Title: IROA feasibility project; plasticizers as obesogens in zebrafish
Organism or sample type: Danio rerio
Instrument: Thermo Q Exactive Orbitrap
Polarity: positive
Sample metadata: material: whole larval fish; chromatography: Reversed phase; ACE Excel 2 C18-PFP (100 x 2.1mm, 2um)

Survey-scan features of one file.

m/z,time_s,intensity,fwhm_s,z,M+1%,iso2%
81.521,849,1.7e5,2,-,-,-
199.169,850,9.8e4,3,1,14,-
255.231,851,8.5e4,3,-,-,-
337.211,852,8.1e4,3,1,20,-
161.096,852,2.5e5,3,1,12,-
306.205,852,1.1e5,3,1,21,-
320.220,852,5.1e4,3,-,-,-
315.135,852,2.1e5,3,1,17,8
335.233,852,7.7e4,3,1,19,-
336.215,852,6.2e4,3,-,-,-
316.320,852,6.2e4,4,1,23,-
322.294,853,2.5e5,3,1,21,-
305.267,853,1.8e5,3,1,23,-
327.250,853,1.8e5,3,1,20,-
81.521,853,1.9e5,1,-,-,-
213.185,853,6.0e4,5,1,14,-
283.262,856,1.1e5,3,1,18,-
81.521,857,1.4e5,2,-,-,-
163.075,857,9.9e4,3,1,10,-
365.135,857,9.8e4,3,1,19,-
251.200,857,4.6e4,3,-,-,-
233.190,857,1.0e5,3,1,17,-
85.076,857,6.5e4,1,-,-,-
218.153,858,8.1e4,3,-,-,-
88.076,858,1.3e5,27,-,-,-
81.521,858,1.4e5,2,-,-,-
502.373,858,5.7e4,5,1,35,-
283.224,859,2.6e5,3,1,16,-
261.241,859,2.4e5,3,1,19,-
278.269,859,1.0e5,3,1,17,-
269.246,861,2.5e5,3,1,19,-
286.273,861,5.3e4,3,1,19,-
291.229,861,1.2e5,3,1,19,-
283.262,861,6.9e4,3,1,19,-
195.174,861,5.7e4,4,1,17,-
81.521,862,1.3e5,7,-,-,-
458.346,863,1.0e5,4,1,25,-
281.247,866,6.2e4,17,1,19,-
414.322,866,1.3e5,5,1,28,-
419.278,866,5.3e4,5,1,34,-
300.290,866,5.6e4,5,1,27,-
283.262,867,2.6e5,3,1,21,-
350.303,867,8.9e4,3,1,22,-
328.320,867,5.6e4,3,1,28,-
265.252,867,5.0e4,3,1,20,-
310.309,868,7.2e4,3,1,25,-
316.321,868,6.0e4,4,1,24,-
81.521,868,1.1e5,4,-,-,-
221.153,869,6.0e4,3,1,17,-
614.483,869,6.5e4,7,1,34,-
370.295,870,1.4e5,3,1,20,-
227.128,870,4.7e4,3,1,16,-
375.251,870,8.4e4,4,1,26,-
203.107,872,1.8e5,3,1,15,-
262.143,872,3.0e5,2,1,14,-
273.184,872,8.2e4,3,1,19,-
161.096,872,5.3e4,3,-,-,-
81.521,873,1.0e5,5,-,-,-
570.456,873,1.1e5,6,1,34,-
310.309,874,7.1e4,3,1,21,-
350.303,874,6.8e4,3,1,27,12
221.153,874,1.0e5,3,1,17,-
283.262,875,2.0e5,3,1,19,-
468.388,875,7.5e4,3,1,24,-
343.153,876,3.0e5,7,1,24,4
331.224,876,5.6e4,4,1,23,-
360.180,876,1.6e5,7,1,23,-
297.241,877,9.4e4,3,1,22,-
526.430,877,1.7e5,7,1,35,8
403.246,878,1.2e5,7,1,28,8
443.238,878,8.5e4,7,1,31,-
295.188,878,4.6e4,3,1,18,-
273.205,879,1.0e5,3,1,16,-
81.521,879,8.4e4,2,-,-,-
424.364,880,1.1e5,3,1,26,-
299.258,881,9.5e4,9,1,25,-
88.076,881,1.2e5,2,-,-,-
81.521,881,8.7e4,2,-,-,-
482.405,882,2.7e5,7,1,29,5
85.076,882,7.5e4,1,-,-,-
212.052,882,4.8e4,3,-,-,-
487.357,882,4.8e4,5,-,-,-
81.521,883,8.4e4,4,-,-,-
335.124,883,3.2e5,3,1,21,3
88.076,883,1.3e5,11,-,-,-
91.054,883,1.0e5,3,-,-,-
324.217,883,8.1e4,3,1,22,-
310.200,883,4.6e4,3,1,18,-
190.050,884,7.0e4,3,-,-,-
297.240,884,1.3e5,3,1,22,-
275.258,884,1.8e5,3,1,18,-
380.335,885,2.0e5,3,1,22,-
228.268,885,9.7e4,5,1,15,-
363.308,885,7.4e4,3,1,25,-
385.290,885,6.9e4,3,1,26,-
443.334,887,1.2e5,6,1,30,-
421.353,887,6.8e4,6,1,33,-
213.185,887,4.6e4,3,-,-,-
81.521,888,7.2e4,2,-,-,-
228.231,888,1.7e5,3,1,19,-
84.058,888,4.6e4,1,-,-,-
223.063,889,3.4e5,3,-,-,-
371.100,889,3.0e5,3,1,30,21
190.071,889,2.7e5,3,-,-,-
167.055,889,2.4e5,3,-,-,-
297.081,889,2.4e5,3,1,24,13
149.044,889,1.7e5,3,-,-,-
303.252,889,6.4e4,3,1,26,-
224.063,889,5.7e4,2,-,-,-
84.058,889,4.8e4,5,-,-,-
494.173,890,7.6e4,3,-,-,-
81.520,890,6.9e4,2,-,-,-
319.283,890,1.6e5,3,1,18,-
341.265,890,1.2e5,3,1,21,-
85.076,890,8.9e4,2,-,-,-
329.270,890,2.8e5,34,1,11,-
336.308,890,2.5e5,3,1,20,-
675.544,890,1.2e5,32,-,-,-
227.199,890,5.4e4,4,-,-,-
850.251,891,4.8e4,28,-,-,-
102.535,891,4.7e4,11,-,-,-
377.324,892,1.8e5,7,1,25,-
399.308,892,1.6e5,7,1,24,-
238.198,893,8.4e4,5,-,-,-
85.076,893,5.8e4,1,-,-,-
329.210,894,4.8e4,3,-,-,-
81.521,895,6.6e4,4,-,-,-
329.772,896,1.2e5,33,-,-,-
676.546,896,5.3e4,29,-,-,-
88.076,896,1.3e5,5,-,-,-
275.258,896,2.1e5,3,1,19,-
297.239,896,1.4e5,3,1,21,-
292.284,896,1.1e5,3,1,23,-
333.299,897,2.2e5,7,1,21,-
355.280,897,1.9e5,7,1,22,4
299.257,898,1.3e5,3,1,20,-
338.274,898,7.7e4,30,-,-,-
85.076,898,8.6e4,1,-,-,-
151.096,898,6.1e4,18,-,-,-
81.521,898,5.9e4,1,-,-,-
339.289,899,5.6e4,4,1,24,-
81.520,899,5.5e4,3,-,-,-
261.185,900,8.1e4,3,1,16,-
88.076,900,1.3e5,14,-,-,-
81.520,902,5.7e4,2,-,-,-
199.169,902,2.5e5,3,1,14,-
111.117,903,1.6e5,3,1,8,-
425.215,903,5.2e4,3,1,25,-
403.231,903,1.3e5,3,1,22,-
311.255,904,1.2e5,7,1,18,-
306.299,904,9.7e4,7,1,20,-
81.520,904,4.6e4,2,-,-,-
301.215,904,6.1e4,3,1,22,-
289.273,904,1.2e5,7,1,22,-
85.076,904,1.2e5,1,-,-,-
283.262,905,4.6e4,8,1,22,-
299.257,905,9.9e4,3,1,21,-
284.330,906,7.0e4,15,1,19,-
81.520,907,4.9e4,7,-,-,-
349.201,907,2.2e5,2,1,22,-
371.182,907,1.7e5,3,1,19,-
149.023,907,1.6e5,4,1,9,-
366.226,907,9.0e4,3,1,22,-
90.526,910,1.4e5,8,-,-,-
300.289,911,1.6e5,3,1,28,-
143.106,912,6.5e4,3,-,-,-
85.076,912,5.8e4,1,-,-,-
403.247,912,5.2e4,3,1,32,-
125.096,912,2.9e5,3,1,8,-
443.238,912,1.3e5,3,1,26,-
438.283,912,8.7e4,3,1,31,-
253.288,913,5.2e4,15,1,22,-
88.076,913,1.2e5,2,-,-,-
95.060,913,5.6e4,75,-,-,-
221.153,914,1.1e5,3,1,16,-
280.263,914,4.6e4,3,1,16,-
424.306,915,4.5e4,3,1,29,-
407.278,916,3.4e5,3,1,26,5
429.261,916,1.8e5,3,1,26,-
85.076,916,7.6e4,1,-,-,-
788.608,918,4.9e4,90,-,-,-
88.076,919,1.3e5,5,-,-,-
351.784,919,9.0e4,31,2,27,-
342.780,920,1.9e5,32,-,-,-
85.076,920,6.3e4,1,-,-,-
394.353,921,5.9e4,5,1,27,-
90.526,921,9.6e4,3,-,-,-
701.554,922,2.0e5,34,1,50,-
351.283,922,1.9e5,33,-,-,-
90.526,922,9.5e4,1,-,-,-
343.280,922,4.9e4,25,-,-,-
88.076,924,1.3e5,17,-,-,-
90.526,924,9.4e4,4,-,-,-
338.342,925,5.3e4,9,-,-,-
80.948,925,7.0e4,141,-,-,-
119.086,925,2.2e5,3,1,10,-
221.153,926,1.9e5,3,1,15,-
350.326,926,7.3e4,3,-,-,-
228.232,927,5.2e4,4,1,17,-
217.159,927,4.7e4,3,-,-,-
